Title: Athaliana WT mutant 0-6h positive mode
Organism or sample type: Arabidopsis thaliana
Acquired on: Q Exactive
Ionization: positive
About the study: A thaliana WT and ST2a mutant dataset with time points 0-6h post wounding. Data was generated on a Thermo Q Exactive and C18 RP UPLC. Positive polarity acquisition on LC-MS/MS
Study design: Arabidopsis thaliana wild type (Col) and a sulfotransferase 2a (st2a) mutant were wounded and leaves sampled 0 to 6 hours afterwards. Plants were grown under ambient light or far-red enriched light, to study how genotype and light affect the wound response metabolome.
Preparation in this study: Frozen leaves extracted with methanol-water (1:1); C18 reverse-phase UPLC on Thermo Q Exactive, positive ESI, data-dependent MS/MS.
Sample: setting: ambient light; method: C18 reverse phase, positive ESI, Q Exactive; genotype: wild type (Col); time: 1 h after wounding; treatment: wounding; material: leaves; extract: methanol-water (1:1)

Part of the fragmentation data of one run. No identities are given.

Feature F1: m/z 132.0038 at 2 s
   peak_mz     Height
---------------------
    60.987         12
    61.011         39
    68.050          6
    72.938          6
    78.998         18
    80.993          5
    90.904          7
    97.008         38
    99.004         68
   122.019        100

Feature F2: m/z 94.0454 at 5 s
   peak_mz     Height
---------------------
    62.024         19
    67.030          6
    71.030        100
    80.035          5

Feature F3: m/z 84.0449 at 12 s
   peak_mz     Height
---------------------
    56.050         22
    84.045        100

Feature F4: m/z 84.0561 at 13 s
   peak_mz     Height
---------------------
    56.050         14
    84.056        100

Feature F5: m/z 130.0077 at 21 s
   peak_mz     Height
---------------------
    60.987         12
    78.998         20
    88.953         13
    97.008        100
   102.022          6
   107.001          8
   120.024         15

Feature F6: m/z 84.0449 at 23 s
   peak_mz     Height
---------------------
    56.050         19
    67.030          1
    84.045        100

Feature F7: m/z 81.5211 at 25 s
   peak_mz     Height
---------------------
    52.194          4
    56.965        100
    57.801          4
    58.273          4
    67.511         12
    68.301          5
    71.197          4
    77.322          5
    79.055         17

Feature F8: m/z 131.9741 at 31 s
   peak_mz     Height
---------------------
    60.987         16
    61.011         48
    68.050         10
    72.045          4
    72.938          9
    78.998         19
    80.993          7
    90.904          8
    97.008         32
    99.004         72
   122.019        100

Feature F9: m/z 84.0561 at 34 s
   peak_mz     Height
---------------------
    56.050         15
    84.056        100

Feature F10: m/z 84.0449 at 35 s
   peak_mz     Height
---------------------
    56.050         21
    67.030          1
    84.045        100

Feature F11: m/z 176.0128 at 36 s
   peak_mz     Height
---------------------
    60.987          6
    78.998         33
    81.001          6
    88.953          4
    97.008        100
   106.992         32
   122.019          4
   125.003         95
   130.017          5
   158.003         22
   176.013         14

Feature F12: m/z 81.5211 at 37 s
   peak_mz     Height
---------------------
    52.956          5
    56.965        100
    60.946          5
    79.055         21

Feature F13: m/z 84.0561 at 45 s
   peak_mz     Height
---------------------
    56.050         17
    67.030          1
    84.056        100

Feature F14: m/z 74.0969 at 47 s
   peak_mz     Height
---------------------
    56.050         34
    57.034         10
    57.071          3
    74.097        100

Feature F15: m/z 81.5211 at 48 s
   peak_mz     Height
---------------------
    51.058          6
    56.965        100
    79.019          7
    79.055         22

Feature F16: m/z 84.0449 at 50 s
   peak_mz     Height
---------------------
    56.050         18
    84.045        100

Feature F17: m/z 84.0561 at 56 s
   peak_mz     Height
---------------------
    56.050         15
    67.030          1
    84.056        100

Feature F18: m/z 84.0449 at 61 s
   peak_mz     Height
---------------------
    56.050         21
    84.045        100

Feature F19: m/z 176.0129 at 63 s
   peak_mz     Height
---------------------
    60.987          7
    78.998         39
    81.001          7
    88.953          4
    97.008        100
   106.992         37
   125.003         98
   158.003         20
   176.013         13

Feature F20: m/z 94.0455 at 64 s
   peak_mz     Height
---------------------
    62.024         19
    67.030          6
    71.030        100

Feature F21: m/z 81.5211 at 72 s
   peak_mz     Height
---------------------
    54.116          6
    56.965        100
    58.505          8
    59.590          5
    65.519          5
    67.511         15
    79.055         12

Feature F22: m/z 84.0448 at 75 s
   peak_mz     Height
---------------------
    56.050         21
    84.045        100

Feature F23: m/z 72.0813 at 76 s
   peak_mz     Height
---------------------
    55.018          5
    55.055         37
    57.058         10
    72.081        100

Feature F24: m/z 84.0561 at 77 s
   peak_mz     Height
---------------------
    56.050         14
    67.030          1
    67.055          1
    84.056        100

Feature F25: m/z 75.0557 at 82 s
   peak_mz     Height
---------------------
    56.965         64
    57.045         27
    58.029         35
    58.066         20
    75.056        100

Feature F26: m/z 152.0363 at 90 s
   peak_mz     Height
---------------------
    70.980         98
    84.012         62
    88.991         69
   102.022         56
   107.001         25
   112.006         35
   120.033          6
   130.017        100
   148.027          6

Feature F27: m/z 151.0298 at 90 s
   peak_mz     Height
---------------------
    68.983         36
    69.984        100
    82.014         19
    83.015         66
    83.017          9
    86.993         23
    87.994         70
   100.025         17
   101.025         55
   105.003          7
   106.004         20
   111.010         38
   128.019         18
   129.020         88

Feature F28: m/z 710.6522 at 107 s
   peak_mz     Height
---------------------
   122.925         85
   206.886        100
   290.847         20

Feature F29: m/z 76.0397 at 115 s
   peak_mz     Height
---------------------
    58.029         33
    58.066         17
    76.040        100

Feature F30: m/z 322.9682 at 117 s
   peak_mz     Height
---------------------
    56.965          9
    86.097         11
    98.976         36
   110.975         11
   116.986         31
   128.986         16
   146.996          9
   158.996         17
   162.956         18
   177.007         13
   222.029         55
   230.922        100
   282.013         13
   322.969         59

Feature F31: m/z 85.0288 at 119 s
   peak_mz     Height
---------------------
    55.018         13
    57.034         28
    67.055          1
    85.029        100

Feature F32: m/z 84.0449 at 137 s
   peak_mz     Height
---------------------
    56.050         20
    84.045        100

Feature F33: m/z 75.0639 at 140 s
   peak_mz     Height
---------------------
    57.045         68
    57.053         26
    58.029        100

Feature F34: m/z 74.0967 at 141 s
   peak_mz     Height
---------------------
    53.011          7
    56.050        100
    56.381          8
    57.034         25
    61.720          8
    62.027          8
    62.308          7
    65.013          8
    65.435          7
    65.798          8
    74.097         74

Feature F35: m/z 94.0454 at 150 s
   peak_mz     Height
---------------------
    62.024         24
    71.030        100
    80.035          5

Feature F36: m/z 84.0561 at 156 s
   peak_mz     Height
---------------------
    56.050         15
    84.056        100

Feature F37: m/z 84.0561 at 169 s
   peak_mz     Height
---------------------
    56.050         15
    84.056        100

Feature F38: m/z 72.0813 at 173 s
   peak_mz     Height
---------------------
    55.018          4
    55.055         72
    57.058         20
    72.081        100

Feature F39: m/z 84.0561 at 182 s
   peak_mz     Height
---------------------
    56.050         13
    67.030          1
    84.056        100

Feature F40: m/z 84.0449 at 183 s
   peak_mz     Height
---------------------
    56.050         22
    84.045        100

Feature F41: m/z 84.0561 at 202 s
   peak_mz     Height
---------------------
    56.050         13
    67.055          1
    84.056        100

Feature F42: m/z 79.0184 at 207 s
   peak_mz     Height
---------------------
    56.965        100
    58.505          7
    63.998          9
    67.510         25
    79.022         10

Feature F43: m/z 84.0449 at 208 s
   peak_mz     Height
---------------------
    56.050         19
    84.045        100

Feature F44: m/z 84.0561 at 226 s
   peak_mz     Height
---------------------
    56.050         16
    84.056        100

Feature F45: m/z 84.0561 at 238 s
   peak_mz     Height
---------------------
    56.050         14
    84.056        100

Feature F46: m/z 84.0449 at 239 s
   peak_mz     Height
---------------------
    56.050         20
    84.045        100

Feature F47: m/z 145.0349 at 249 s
   peak_mz     Height
---------------------
    60.987          9
    62.930          5
    75.027         13
    78.998         17
    93.037         28
    97.008         33
    99.044          7
   122.019        100

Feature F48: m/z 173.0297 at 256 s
   peak_mz     Height
---------------------
    56.965          5
    60.987          7
    78.998          8
    80.993          6
    90.904          8
    97.008         15
    98.976          7
    99.004         50
   116.986          5
   122.019        100
   131.974          4
   132.004         17
   149.940          5
   150.014         86

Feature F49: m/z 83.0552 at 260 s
   peak_mz     Height
---------------------
    53.003          9
    56.050        100
    66.934          4
    67.055          5

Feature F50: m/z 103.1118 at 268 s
   peak_mz     Height
---------------------
    53.003         13
    56.965         11
    58.961         12
    60.045        100
    61.011         17
    61.040         37
    62.024          5
    71.030         38
    80.035         31
    82.014         41
    84.960          7
   100.025         55
   101.025          6

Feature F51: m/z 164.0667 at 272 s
   peak_mz     Height
---------------------
    60.987          6
    78.998          9
    97.008         15
   100.025         12
   118.035          4
   122.019        100
   143.019          4
   155.019          4

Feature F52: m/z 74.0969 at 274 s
   peak_mz     Height
---------------------
    56.050         20
    57.034          8
    57.070          3
    74.097        100

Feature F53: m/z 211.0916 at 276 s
   peak_mz     Height
---------------------
    60.987          8
    68.983         10
    78.998          7
    80.993          8
    84.960          9
    86.993         17
    97.008         15
    99.004        100
   105.004         24
   126.998         23
   128.019         20
   147.050          8
   147.063         11
   165.074         12

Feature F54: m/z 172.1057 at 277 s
   peak_mz     Height
---------------------
    56.965         12
    98.976         37
   109.075         22
   116.986         19
   119.018          4
   126.101        100
   128.023          6
   134.996          5
   140.041          6
   149.046          6
   152.986          4
   158.996         14

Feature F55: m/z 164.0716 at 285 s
   peak_mz     Height
---------------------
    60.987          8
    78.997          9
    97.008         14
    99.004          4
   100.025         16
   101.009          6
   118.035          6
   119.019          8
   122.019        100
   143.019          8
   155.019         12
   161.029          6

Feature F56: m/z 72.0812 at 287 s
   peak_mz     Height
---------------------
    55.055         47
    57.058         17
    72.081        100

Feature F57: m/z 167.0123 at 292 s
   peak_mz     Height
---------------------
    56.965          7
    84.960        100
   102.970          6
   104.058         14
   120.081         10
   121.084         67
   125.986          4

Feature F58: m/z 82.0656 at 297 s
   peak_mz     Height
---------------------
    53.003        100
    53.998         16
    62.024          6
    67.990          5
    71.030         35
    82.066         13

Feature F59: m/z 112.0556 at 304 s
   peak_mz     Height
---------------------
    56.965          9
    70.066         40
    70.942         13
    79.997          5
    80.035         17
    84.056          4
    84.081          4
    88.953          5
    89.002        100
    89.040         17
    98.008         26
   100.025          8

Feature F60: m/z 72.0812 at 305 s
   peak_mz     Height
---------------------
    55.055         50
    57.058         17
    72.081        100

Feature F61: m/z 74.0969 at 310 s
   peak_mz     Height
---------------------
    56.050         19
    57.034          7
    57.070          3
    74.097        100

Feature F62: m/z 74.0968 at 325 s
   peak_mz     Height
---------------------
    56.050         18
    57.034          6
    57.070          3
    74.097        100

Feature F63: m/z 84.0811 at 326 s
   peak_mz     Height
---------------------
    56.050        100
    66.956         14
    84.081         14

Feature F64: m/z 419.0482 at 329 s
   peak_mz     Height
---------------------
    56.965        100
    71.086          4
    98.976         50
   116.986         47
   134.996         21
   143.001         23
   149.023          8
   161.012         62
   179.022         22
   184.028          5
   203.022         61
   221.033         14
   229.002         11
   247.012         43

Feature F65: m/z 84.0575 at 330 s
   peak_mz     Height
---------------------
    56.050         18
    67.990          2
    84.056        100

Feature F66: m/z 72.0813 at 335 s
   peak_mz     Height
---------------------
    55.055         46
    57.058         18
    72.081        100

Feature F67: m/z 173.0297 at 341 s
   peak_mz     Height
---------------------
    60.987          7
    78.998          9
    80.993          8
    90.904          5
    97.008         15
    99.004         51
   104.009          4
   122.019        100
   132.004         19
   150.014         90
   173.030          4

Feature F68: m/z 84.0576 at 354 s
   peak_mz     Height
---------------------
    56.050         15
    67.030          1
    84.056        100

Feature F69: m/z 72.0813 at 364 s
   peak_mz     Height
---------------------
    55.055         41
    57.058         15
    72.081        100

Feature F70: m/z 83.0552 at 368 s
   peak_mz     Height
---------------------
    53.105         10
    56.050        100
    58.681          9
    72.127         11
    77.423         10

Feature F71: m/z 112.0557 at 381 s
   peak_mz     Height
---------------------
    56.965          7
    58.961          7
    59.931          5
    70.066         24
    70.942          8
    79.997          5
    80.035         20
    84.056          5
    84.081          4
    89.002        100
    89.040         23
    98.008         24
   100.025         16

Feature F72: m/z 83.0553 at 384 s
   peak_mz     Height
---------------------
    56.050        100
    63.290          7
    67.030         11
    71.626          8
    73.243          7
    78.280          8
    80.781          7

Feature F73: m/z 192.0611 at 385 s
   peak_mz     Height
---------------------
    68.983         23
    82.014         13
    86.993         31
   100.025         43
   105.004         34
   110.009          9
   118.035         13
   123.014          5
   123.964          4
   128.019        100
   146.030         19
   151.035          9
   169.034          6
   174.055          5

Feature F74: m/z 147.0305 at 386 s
   peak_mz     Height
---------------------
    60.987          9
    64.928         16
    78.998         11
    97.008         19
   123.964         16
   124.015        100
   142.025         11
   147.031          9

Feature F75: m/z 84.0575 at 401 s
   peak_mz     Height
---------------------
    52.902          1
    56.050         16
    69.058          2
    74.099          2
    84.056        100

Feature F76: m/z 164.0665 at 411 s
   peak_mz     Height
---------------------
    82.014         15
   100.025        100
   118.035         41
   123.040         10
   136.045          4
   141.051          8

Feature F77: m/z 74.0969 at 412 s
   peak_mz     Height
---------------------
    56.050         12
    57.034          5
    57.071          3
    58.894          1
    70.880          1
    74.097        100

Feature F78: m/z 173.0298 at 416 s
   peak_mz     Height
---------------------
    60.987          8
    78.998          9
    80.993          7
    97.008         14
    99.004         50
   104.009          5
   122.019        100
   132.004         19
   145.035          5
   150.014         83
   173.030          6

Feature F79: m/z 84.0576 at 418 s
   peak_mz     Height
---------------------
    51.081          1
    56.050         16
    67.030          2
    84.056        100

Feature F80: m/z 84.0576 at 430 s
   peak_mz     Height
---------------------
    56.050         21
    61.991          1
    67.030          1
    84.056        100

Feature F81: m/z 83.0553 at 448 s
   peak_mz     Height
---------------------
    56.050        100
    57.840          6
    58.070          6
    62.991          6

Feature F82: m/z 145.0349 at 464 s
   peak_mz     Height
---------------------
    60.987         19
    62.930         16
    78.998         21
    97.008         19
   121.966         19
   122.019        100
   145.035          4

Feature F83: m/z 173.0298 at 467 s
   peak_mz     Height
---------------------
    60.987         13
    78.998         11
    80.993         12
    90.904          4
    97.008          9
    99.004         46
   104.009          7
   122.019        100
   132.004         21
   150.014         88
   173.030          6

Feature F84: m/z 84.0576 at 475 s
   peak_mz     Height
---------------------
    56.050         20
    67.030          1
    84.056        100

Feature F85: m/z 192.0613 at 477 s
   peak_mz     Height
---------------------
    56.965          5
    68.953          6
    68.983         17
    82.014         13
    86.993         30
   100.025         45
   105.003         37
   110.009         10
   118.035         11
   128.019        100
   146.030         17
   151.035         14

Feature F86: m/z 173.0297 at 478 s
   peak_mz     Height
---------------------
    60.987         12
    78.998          9
    80.993         13
    97.008          8
    99.004         45
   104.009          8
   122.019        100
   132.004         20
   150.014         90
   173.030          6

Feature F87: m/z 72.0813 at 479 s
   peak_mz     Height
---------------------
    55.055         42
    57.058         15
    72.081        100

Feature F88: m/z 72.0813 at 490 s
   peak_mz     Height
---------------------
    55.055         45
    57.058         17
    72.081        100

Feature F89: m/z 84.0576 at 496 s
   peak_mz     Height
---------------------
    56.050         23
    67.030          1
    84.056        100

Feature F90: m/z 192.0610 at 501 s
   peak_mz     Height
---------------------
    68.953          4
    68.983         15
    82.014         10
    86.993         29
   100.025         45
   105.003         35
   110.009         10
   118.035         11
   128.019        100
   146.030         15
   151.035         12

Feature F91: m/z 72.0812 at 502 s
   peak_mz     Height
---------------------
    55.055         44
    57.058         15
    72.081        100
